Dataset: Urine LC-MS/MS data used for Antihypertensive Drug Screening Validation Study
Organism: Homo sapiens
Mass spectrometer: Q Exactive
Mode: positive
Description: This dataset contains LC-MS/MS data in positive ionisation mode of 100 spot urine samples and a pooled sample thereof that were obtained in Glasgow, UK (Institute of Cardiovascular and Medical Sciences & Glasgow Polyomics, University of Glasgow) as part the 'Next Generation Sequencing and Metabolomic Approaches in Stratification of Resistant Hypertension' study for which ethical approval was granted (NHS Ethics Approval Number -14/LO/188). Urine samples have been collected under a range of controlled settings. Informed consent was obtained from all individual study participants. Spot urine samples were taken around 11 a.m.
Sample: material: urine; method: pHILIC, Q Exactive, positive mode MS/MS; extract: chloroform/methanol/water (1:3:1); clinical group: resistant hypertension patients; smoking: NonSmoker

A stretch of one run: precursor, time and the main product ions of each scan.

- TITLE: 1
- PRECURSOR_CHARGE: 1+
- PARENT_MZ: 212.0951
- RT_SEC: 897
Peak m/z,intensity
53.002,2
58.065,15
59.049,2
70.065,1
72.081,9
88.075,4
90.091,7
123.011,11
168.068,4
212.096,100

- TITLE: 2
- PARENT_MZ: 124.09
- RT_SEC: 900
Peak m/z,intensity
50.682,5
53.599,5
75.177,5
83.060,14
84.168,5
91.753,6
124.087,100

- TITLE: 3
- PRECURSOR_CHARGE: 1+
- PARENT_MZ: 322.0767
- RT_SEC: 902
Peak m/z,intensity
56.050,34
68.997,29
84.044,100
166.051,25
176.034,13
194.045,40
212.055,40
222.039,22
240.052,29
258.063,12

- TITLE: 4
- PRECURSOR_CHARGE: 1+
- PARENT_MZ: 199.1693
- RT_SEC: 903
Peak m/z,intensity
53.002,9
55.055,16
69.070,100
111.116,65

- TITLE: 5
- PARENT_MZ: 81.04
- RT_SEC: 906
Peak m/z,intensity
53.998,29
54.034,100
62.893,6
67.913,5

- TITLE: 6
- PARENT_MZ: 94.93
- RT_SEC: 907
Peak m/z,intensity
53.998,100
54.034,52
68.050,9
94.930,48

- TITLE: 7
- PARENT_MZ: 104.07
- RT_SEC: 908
Peak m/z,intensity
58.065,36
60.056,5
62.060,100
87.056,29

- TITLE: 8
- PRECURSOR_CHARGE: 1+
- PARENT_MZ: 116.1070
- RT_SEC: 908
Peak m/z,intensity
58.066,45
59.073,22
84.081,2
116.107,100

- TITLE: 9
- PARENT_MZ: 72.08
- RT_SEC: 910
Peak m/z,intensity
52.507,1
55.055,22
57.058,12
64.043,1
72.081,100

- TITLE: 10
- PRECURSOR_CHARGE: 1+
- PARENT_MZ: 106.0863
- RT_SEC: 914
Peak m/z,intensity
70.065,97
76.059,3
88.075,100
100.958,4
106.087,60

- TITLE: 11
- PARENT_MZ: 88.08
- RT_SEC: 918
Peak m/z,intensity
70.065,100
71.049,4
71.068,3

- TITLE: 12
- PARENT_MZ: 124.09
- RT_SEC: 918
Peak m/z,intensity
51.035,4
73.891,5
83.061,11
88.952,5
96.044,8
124.087,100

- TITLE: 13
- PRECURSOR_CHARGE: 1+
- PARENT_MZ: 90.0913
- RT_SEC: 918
Peak m/z,intensity
70.065,11
72.081,100
73.084,4
90.091,51

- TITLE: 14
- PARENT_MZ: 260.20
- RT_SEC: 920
Peak m/z,intensity
77.896,4
84.081,100
100.075,54
129.084,4
144.101,72
171.150,37
219.014,5
260.199,24

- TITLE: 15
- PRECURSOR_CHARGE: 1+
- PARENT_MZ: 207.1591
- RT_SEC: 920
Peak m/z,intensity
55.055,10
57.070,29
58.948,4
89.060,100
101.096,11
133.086,9
141.112,6
151.096,14
165.113,10

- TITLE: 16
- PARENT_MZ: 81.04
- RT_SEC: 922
Peak m/z,intensity
53.998,43
54.034,100
69.020,6

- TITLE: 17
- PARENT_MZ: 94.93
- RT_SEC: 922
Peak m/z,intensity
52.922,5
53.998,94
54.034,51
68.050,8
94.929,100

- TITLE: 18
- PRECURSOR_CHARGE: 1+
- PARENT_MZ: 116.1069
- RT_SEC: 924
Peak m/z,intensity
58.065,44
59.073,22
84.081,1
116.107,100

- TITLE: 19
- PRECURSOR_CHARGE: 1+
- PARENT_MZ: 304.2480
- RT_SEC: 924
Peak m/z,intensity
53.002,6
55.054,14
69.070,83
83.085,3
111.117,100
199.169,14

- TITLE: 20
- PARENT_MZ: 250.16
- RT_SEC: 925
Peak m/z,intensity
60.081,22
104.106,100
129.142,4
160.967,21
231.254,4

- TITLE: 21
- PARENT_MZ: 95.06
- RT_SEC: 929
Peak m/z,intensity
53.998,100
54.034,28
68.050,10
95.060,69

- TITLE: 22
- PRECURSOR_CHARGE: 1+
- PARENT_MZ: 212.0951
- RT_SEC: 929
Peak m/z,intensity
53.002,2
58.065,13
59.050,3
70.065,1
72.081,9
88.076,3
90.091,7
123.011,10
168.068,3
212.096,100

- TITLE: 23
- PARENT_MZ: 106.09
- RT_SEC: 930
Peak m/z,intensity
57.178,5
61.571,5
65.640,5
70.065,100
88.075,91
91.228,5
106.087,64

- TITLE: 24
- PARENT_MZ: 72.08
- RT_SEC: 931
Peak m/z,intensity
55.055,25
56.050,2
57.058,15
59.363,1
72.081,100

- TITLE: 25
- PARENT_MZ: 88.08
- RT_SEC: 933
Peak m/z,intensity
53.002,4
53.039,4
60.081,4
70.065,100
71.068,6

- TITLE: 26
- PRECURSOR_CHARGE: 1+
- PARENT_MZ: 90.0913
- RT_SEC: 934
Peak m/z,intensity
70.065,11
72.081,100
73.084,4
90.091,53

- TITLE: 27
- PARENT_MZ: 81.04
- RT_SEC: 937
Peak m/z,intensity
53.998,23
54.034,100
77.915,5

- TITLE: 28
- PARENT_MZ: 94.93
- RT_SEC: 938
Peak m/z,intensity
53.998,100
54.034,42
61.951,4
68.050,12
74.050,5
94.929,91

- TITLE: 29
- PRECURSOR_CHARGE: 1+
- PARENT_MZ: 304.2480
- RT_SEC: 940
Peak m/z,intensity
53.002,5
55.054,11
69.070,70
111.116,100
199.169,14

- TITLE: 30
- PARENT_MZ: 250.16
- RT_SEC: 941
Peak m/z,intensity
60.081,17
104.107,100
160.967,24
250.164,89

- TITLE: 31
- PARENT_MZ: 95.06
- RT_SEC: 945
Peak m/z,intensity
53.998,100
54.034,46
68.050,10
95.060,89

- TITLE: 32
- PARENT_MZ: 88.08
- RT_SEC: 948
Peak m/z,intensity
60.081,5
70.065,100
71.049,3
71.069,3

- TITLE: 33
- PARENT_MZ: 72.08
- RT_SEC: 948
Peak m/z,intensity
52.052,1
55.055,22
57.057,14
64.226,1
72.081,100

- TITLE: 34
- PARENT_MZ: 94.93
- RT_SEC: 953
Peak m/z,intensity
53.998,100
54.034,65
68.050,8
75.088,7
94.929,71

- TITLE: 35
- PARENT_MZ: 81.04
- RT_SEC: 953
Peak m/z,intensity
53.998,28
54.034,100

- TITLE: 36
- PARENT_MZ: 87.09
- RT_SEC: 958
Peak m/z,intensity
53.039,12
58.065,9
70.065,100
87.092,12

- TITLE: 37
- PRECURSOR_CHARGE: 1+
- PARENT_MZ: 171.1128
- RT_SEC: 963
Peak m/z,intensity
55.055,12
57.058,9
72.044,23
83.061,5
84.081,12
89.071,13
108.080,11
111.092,11
125.108,87
171.113,100

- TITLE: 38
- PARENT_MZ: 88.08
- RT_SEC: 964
Peak m/z,intensity
70.065,100
71.049,5
71.068,3

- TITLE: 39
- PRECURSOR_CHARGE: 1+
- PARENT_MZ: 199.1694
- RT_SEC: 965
Peak m/z,intensity
53.003,10
55.055,16
69.070,100
111.116,71

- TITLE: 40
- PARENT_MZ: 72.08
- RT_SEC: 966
Peak m/z,intensity
51.901,1
55.055,25
56.050,2
57.058,17
57.148,1
72.081,100

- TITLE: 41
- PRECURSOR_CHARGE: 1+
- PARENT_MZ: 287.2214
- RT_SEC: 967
Peak m/z,intensity
53.002,4
55.054,14
69.070,86
111.117,100

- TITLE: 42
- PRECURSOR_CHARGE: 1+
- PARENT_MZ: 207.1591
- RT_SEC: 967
Peak m/z,intensity
55.055,11
57.070,33
89.060,100
100.024,5
101.096,9
107.071,6
124.087,7
133.086,21
149.075,5
151.096,6

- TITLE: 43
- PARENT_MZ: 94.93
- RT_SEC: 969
Peak m/z,intensity
53.998,100
54.034,62
68.050,7
94.929,12

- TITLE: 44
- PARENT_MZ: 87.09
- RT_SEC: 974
Peak m/z,intensity
53.039,13
58.066,8
70.065,100
87.092,16

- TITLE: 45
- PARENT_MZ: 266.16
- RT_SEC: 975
Peak m/z,intensity
60.081,10
87.044,19
104.107,65
266.159,100

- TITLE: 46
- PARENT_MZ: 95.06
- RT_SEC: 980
Peak m/z,intensity
53.998,100
54.034,45
58.968,5
95.060,73

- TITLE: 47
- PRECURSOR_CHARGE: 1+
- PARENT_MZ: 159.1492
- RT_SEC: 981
Peak m/z,intensity
55.054,21
60.081,19
72.045,10
83.049,100
86.096,34
100.076,80
130.087,13
142.123,9
145.134,29
159.150,42

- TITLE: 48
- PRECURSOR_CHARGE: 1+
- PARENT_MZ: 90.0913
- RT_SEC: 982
Peak m/z,intensity
70.065,10
72.081,100
90.091,57

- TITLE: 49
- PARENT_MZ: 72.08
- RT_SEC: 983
Peak m/z,intensity
51.623,1
55.055,29
57.057,16
66.347,1
72.081,100

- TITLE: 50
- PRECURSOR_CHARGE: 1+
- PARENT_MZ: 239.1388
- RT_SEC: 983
Peak m/z,intensity
56.050,4
67.054,6
84.081,100
105.033,6
110.060,31
130.087,10
193.132,5
239.138,25

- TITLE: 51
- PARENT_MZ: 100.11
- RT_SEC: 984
Peak m/z,intensity
55.055,49
72.081,11
83.049,7
83.086,13
100.112,100

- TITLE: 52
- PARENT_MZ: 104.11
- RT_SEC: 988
Peak m/z,intensity
58.066,23
60.081,26
62.982,3
104.107,100

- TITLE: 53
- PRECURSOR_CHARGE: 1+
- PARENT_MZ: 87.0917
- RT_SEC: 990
Peak m/z,intensity
53.039,10
58.065,4
70.065,100
87.092,17

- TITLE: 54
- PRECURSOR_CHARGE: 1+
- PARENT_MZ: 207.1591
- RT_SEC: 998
Peak m/z,intensity
55.055,6
57.070,33
66.892,5
89.060,100
101.096,23
133.086,11

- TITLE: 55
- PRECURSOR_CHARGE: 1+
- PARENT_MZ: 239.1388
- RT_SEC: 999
Peak m/z,intensity
56.050,5
67.054,4
84.081,100
105.033,6
110.060,43
130.087,36
193.135,3
239.141,13

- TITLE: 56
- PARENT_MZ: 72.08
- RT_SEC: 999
Peak m/z,intensity
55.055,27
56.050,1
57.057,14
62.127,1
68.525,1
72.081,100

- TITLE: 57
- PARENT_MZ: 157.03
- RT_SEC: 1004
Peak m/z,intensity
56.965,100
69.045,20
70.065,5
113.072,9

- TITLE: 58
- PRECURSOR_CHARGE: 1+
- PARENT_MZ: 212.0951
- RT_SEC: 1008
Peak m/z,intensity
53.002,2
58.065,14
59.049,2
70.065,1
72.081,11
88.075,3
90.091,8
123.011,11
168.069,3
212.096,100

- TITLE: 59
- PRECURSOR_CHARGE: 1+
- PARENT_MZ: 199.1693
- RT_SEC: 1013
Peak m/z,intensity
53.002,9
55.054,16
69.070,100
111.117,72

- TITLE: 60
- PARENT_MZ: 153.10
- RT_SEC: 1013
Peak m/z,intensity
109.076,4
124.076,13
127.129,3
136.076,100
153.103,24

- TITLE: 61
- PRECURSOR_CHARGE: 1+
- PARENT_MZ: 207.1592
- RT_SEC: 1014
Peak m/z,intensity
51.015,6
55.055,7
57.070,29
89.060,100
101.096,12
133.086,11
151.096,8

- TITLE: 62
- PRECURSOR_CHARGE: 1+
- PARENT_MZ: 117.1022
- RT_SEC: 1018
Peak m/z,intensity
58.066,9
72.044,12
72.081,4
74.096,4
100.075,100
100.113,12

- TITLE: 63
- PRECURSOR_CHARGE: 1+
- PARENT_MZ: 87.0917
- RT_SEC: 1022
Peak m/z,intensity
53.039,16
58.065,8
70.065,100
87.092,13

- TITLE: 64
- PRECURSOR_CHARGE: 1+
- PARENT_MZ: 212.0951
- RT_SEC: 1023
Peak m/z,intensity
53.002,2
58.065,16
59.049,2
72.081,11
88.075,3
90.091,9
123.011,13
141.021,2
168.068,4
212.096,100

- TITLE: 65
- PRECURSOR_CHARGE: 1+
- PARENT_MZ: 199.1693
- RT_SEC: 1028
Peak m/z,intensity
53.002,11
55.055,15
69.070,100
111.116,72

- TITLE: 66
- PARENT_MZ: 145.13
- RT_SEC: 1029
Peak m/z,intensity
62.929,100
86.096,9
103.955,6
121.966,93
128.107,3

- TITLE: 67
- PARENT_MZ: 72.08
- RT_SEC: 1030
Peak m/z,intensity
55.055,23
56.050,1
57.058,14
72.081,100

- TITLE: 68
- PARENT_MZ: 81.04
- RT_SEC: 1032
Peak m/z,intensity
53.998,9
54.034,100

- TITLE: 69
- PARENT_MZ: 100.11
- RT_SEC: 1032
Peak m/z,intensity
52.980,5
55.054,47
59.061,5
72.080,16
100.112,100

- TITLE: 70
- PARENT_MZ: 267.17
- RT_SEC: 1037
Peak m/z,intensity
98.984,100
116.995,4
122.072,11
145.064,3
146.044,3
267.171,16

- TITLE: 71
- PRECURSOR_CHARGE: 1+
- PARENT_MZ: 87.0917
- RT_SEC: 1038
Peak m/z,intensity
53.039,11
58.066,3
70.065,100
87.092,15

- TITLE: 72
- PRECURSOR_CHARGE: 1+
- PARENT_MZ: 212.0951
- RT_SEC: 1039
Peak m/z,intensity
53.002,2
58.065,15
59.050,3
70.065,1
72.081,11
88.075,4
90.091,8
123.011,12
168.068,4
212.096,100

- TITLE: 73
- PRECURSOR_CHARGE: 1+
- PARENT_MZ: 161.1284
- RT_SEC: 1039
Peak m/z,intensity
72.081,100
84.081,47
144.103,24
161.128,3

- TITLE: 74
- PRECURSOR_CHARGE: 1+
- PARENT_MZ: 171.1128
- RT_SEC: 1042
Peak m/z,intensity
55.054,9
57.057,11
72.044,30
84.081,6
89.071,5
108.080,12
111.092,11
125.108,100
154.087,3
171.113,98

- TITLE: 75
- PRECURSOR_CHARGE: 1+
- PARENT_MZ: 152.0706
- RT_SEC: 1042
Peak m/z,intensity
59.049,5
65.039,23
69.070,8
92.050,7
110.060,100
111.044,18
152.071,61

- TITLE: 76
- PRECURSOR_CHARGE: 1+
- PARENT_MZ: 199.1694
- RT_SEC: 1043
Peak m/z,intensity
53.002,9
55.054,14
69.070,100
83.085,6
111.116,75

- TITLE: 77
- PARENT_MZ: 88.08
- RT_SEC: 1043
Peak m/z,intensity
53.039,4
60.081,3
70.065,100
71.049,3
71.069,6

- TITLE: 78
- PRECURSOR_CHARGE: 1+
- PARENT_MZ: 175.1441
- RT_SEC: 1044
Peak m/z,intensity
70.065,17
72.081,100
84.081,14
87.044,5
98.060,4
109.117,3
116.070,5
140.106,14
158.117,24
175.145,6

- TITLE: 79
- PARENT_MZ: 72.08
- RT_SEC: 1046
Peak m/z,intensity
55.055,23
56.050,1
57.058,13
72.081,100

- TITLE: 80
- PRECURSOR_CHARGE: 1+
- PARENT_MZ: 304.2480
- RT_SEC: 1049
Peak m/z,intensity
53.003,6
55.055,12
69.070,72
111.116,100
199.169,13

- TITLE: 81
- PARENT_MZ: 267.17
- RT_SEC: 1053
Peak m/z,intensity
81.045,3
98.984,100
116.995,4
122.071,21
145.066,4
146.044,6
267.171,12

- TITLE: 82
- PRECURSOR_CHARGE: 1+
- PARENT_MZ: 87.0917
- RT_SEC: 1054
Peak m/z,intensity
53.039,14
58.066,7
70.065,100
87.092,17

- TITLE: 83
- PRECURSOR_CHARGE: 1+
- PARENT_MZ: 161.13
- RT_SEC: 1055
Peak m/z,intensity
72.081,100
84.081,43
144.101,15
161.130,3

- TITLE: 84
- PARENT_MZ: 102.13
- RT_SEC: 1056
Peak m/z,intensity
57.045,4
58.066,100
61.040,7
74.096,4
102.128,24

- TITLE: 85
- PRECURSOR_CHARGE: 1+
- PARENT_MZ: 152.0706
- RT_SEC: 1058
Peak m/z,intensity
65.039,21
92.050,7
110.060,100
111.044,17
152.071,53

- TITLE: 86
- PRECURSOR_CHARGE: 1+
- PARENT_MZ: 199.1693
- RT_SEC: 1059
Peak m/z,intensity
53.002,7
55.055,16
69.070,100
111.116,73

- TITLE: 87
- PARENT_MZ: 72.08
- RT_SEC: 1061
Peak m/z,intensity
53.039,1
55.055,27
57.058,15
68.751,1
69.842,1
72.081,100

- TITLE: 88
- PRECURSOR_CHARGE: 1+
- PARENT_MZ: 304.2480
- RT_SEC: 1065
Peak m/z,intensity
53.002,5
55.054,11
69.070,71
111.116,100
199.168,12

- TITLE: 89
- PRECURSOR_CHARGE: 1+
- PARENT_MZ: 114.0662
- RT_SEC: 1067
Peak m/z,intensity
72.044,1
86.060,4
86.071,11
104.081,2
114.066,100

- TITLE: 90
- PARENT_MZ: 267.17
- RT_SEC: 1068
Peak m/z,intensity
81.045,4
98.984,100
116.995,4
122.072,20
146.044,4
267.171,10

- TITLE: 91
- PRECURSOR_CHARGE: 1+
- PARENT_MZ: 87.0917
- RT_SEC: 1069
Peak m/z,intensity
53.039,13
58.066,6
70.065,100
87.092,15

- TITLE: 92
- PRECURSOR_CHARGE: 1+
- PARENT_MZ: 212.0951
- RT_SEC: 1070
Peak m/z,intensity
53.002,2
58.065,14
59.050,3
70.065,1
72.081,9
88.076,4
90.092,8
123.011,12
168.069,4
212.096,100

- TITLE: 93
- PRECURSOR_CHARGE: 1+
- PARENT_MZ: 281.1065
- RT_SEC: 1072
Peak m/z,intensity
109.063,55
110.071,3
113.029,26
121.039,14
126.037,6
138.066,28
144.047,100
172.959,4
216.089,15

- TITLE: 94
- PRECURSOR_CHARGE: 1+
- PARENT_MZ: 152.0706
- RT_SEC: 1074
Peak m/z,intensity
65.039,18
69.070,5
92.050,16
107.009,4
110.060,100
111.044,22
152.071,70

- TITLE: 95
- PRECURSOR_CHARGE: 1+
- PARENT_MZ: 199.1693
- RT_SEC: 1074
Peak m/z,intensity
53.002,11
55.054,18
69.070,100
83.085,5
109.076,7
111.117,69

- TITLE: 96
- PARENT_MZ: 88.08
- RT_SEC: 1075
Peak m/z,intensity
70.065,100
71.049,4
71.069,14

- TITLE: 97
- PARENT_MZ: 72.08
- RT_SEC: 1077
Peak m/z,intensity
55.055,26
56.050,1
57.057,12
62.650,1
63.338,1
72.081,100

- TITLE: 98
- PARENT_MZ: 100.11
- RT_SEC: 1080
Peak m/z,intensity
55.055,70
58.022,7
72.080,21
83.086,14
100.111,100

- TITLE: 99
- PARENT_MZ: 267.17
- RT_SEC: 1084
Peak m/z,intensity
98.984,100
116.995,4
122.071,16
145.064,4
146.044,4
267.170,13

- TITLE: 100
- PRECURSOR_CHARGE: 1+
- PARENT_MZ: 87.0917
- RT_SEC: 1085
Peak m/z,intensity
53.039,10
58.066,6
70.065,100
87.092,13

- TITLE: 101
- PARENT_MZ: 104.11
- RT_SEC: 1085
Peak m/z,intensity
58.066,24
60.081,37
86.060,5
104.108,100

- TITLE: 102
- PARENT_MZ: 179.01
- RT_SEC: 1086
Peak m/z,intensity
50.078,5
54.013,5
55.933,6
96.957,100
114.968,16
135.092,36
142.997,7

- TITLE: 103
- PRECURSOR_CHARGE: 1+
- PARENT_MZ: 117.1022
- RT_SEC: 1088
Peak m/z,intensity
55.055,13
58.029,8
58.065,7
72.044,11
72.081,86
74.096,7
100.075,100
100.112,9

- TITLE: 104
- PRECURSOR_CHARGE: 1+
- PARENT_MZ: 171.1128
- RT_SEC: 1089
Peak m/z,intensity
55.055,4
57.058,9
72.045,23
84.081,10
89.071,13
108.080,12
111.092,12
125.108,100
154.087,4
171.113,87

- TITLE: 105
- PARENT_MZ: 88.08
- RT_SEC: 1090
Peak m/z,intensity
70.065,100
71.049,5
71.068,9

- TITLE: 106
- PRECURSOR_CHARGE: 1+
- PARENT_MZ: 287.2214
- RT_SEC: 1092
Peak m/z,intensity
53.003,5
55.054,19
69.070,91
111.117,100
123.011,3
268.235,3

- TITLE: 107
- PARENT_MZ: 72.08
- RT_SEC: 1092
Peak m/z,intensity
51.297,1
52.026,1
52.779,1
55.055,28
56.050,1
57.058,14
72.081,100

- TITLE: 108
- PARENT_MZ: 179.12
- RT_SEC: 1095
Peak m/z,intensity
53.894,6
72.049,6
79.094,5
79.979,6
96.957,69
114.968,27
120.947,6
135.092,26
148.099,6
179.117,100

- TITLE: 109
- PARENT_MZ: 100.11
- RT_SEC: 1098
Peak m/z,intensity
55.055,48
72.080,22
83.086,9
100.112,100

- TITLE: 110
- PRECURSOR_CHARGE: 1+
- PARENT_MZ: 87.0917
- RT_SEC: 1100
Peak m/z,intensity
53.039,11
58.066,8
70.065,100
87.092,17

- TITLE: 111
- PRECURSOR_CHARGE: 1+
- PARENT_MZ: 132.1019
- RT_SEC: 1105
Peak m/z,intensity
58.066,4
70.065,5
71.049,6
88.075,14
114.091,15
132.101,100

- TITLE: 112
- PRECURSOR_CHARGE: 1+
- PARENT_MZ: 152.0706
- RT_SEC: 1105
Peak m/z,intensity
59.049,3
65.039,23
92.050,9
110.060,100
111.044,19
152.071,77

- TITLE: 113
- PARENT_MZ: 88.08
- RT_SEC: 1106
Peak m/z,intensity
70.065,100
71.049,3
71.069,5

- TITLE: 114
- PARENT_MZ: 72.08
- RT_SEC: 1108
Peak m/z,intensity
55.055,24
56.050,1
57.058,11
72.081,100

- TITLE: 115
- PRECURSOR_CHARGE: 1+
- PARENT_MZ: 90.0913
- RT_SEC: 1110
Peak m/z,intensity
55.055,3
57.058,3
70.065,11
72.081,100
73.084,7
90.091,44

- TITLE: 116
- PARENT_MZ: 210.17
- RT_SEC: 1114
Peak m/z,intensity
57.034,4
59.049,100
84.979,4
117.092,20
128.953,17
132.988,4
180.884,4

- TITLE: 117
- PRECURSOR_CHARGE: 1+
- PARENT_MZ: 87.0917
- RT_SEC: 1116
Peak m/z,intensity
53.039,12
58.065,7
70.065,100
87.092,16

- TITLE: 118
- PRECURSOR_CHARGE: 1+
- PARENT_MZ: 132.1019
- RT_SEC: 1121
Peak m/z,intensity
70.065,7
71.049,25
88.076,17
93.128,5
96.081,7
99.864,5
114.091,23
116.072,5
124.950,5
132.102,100
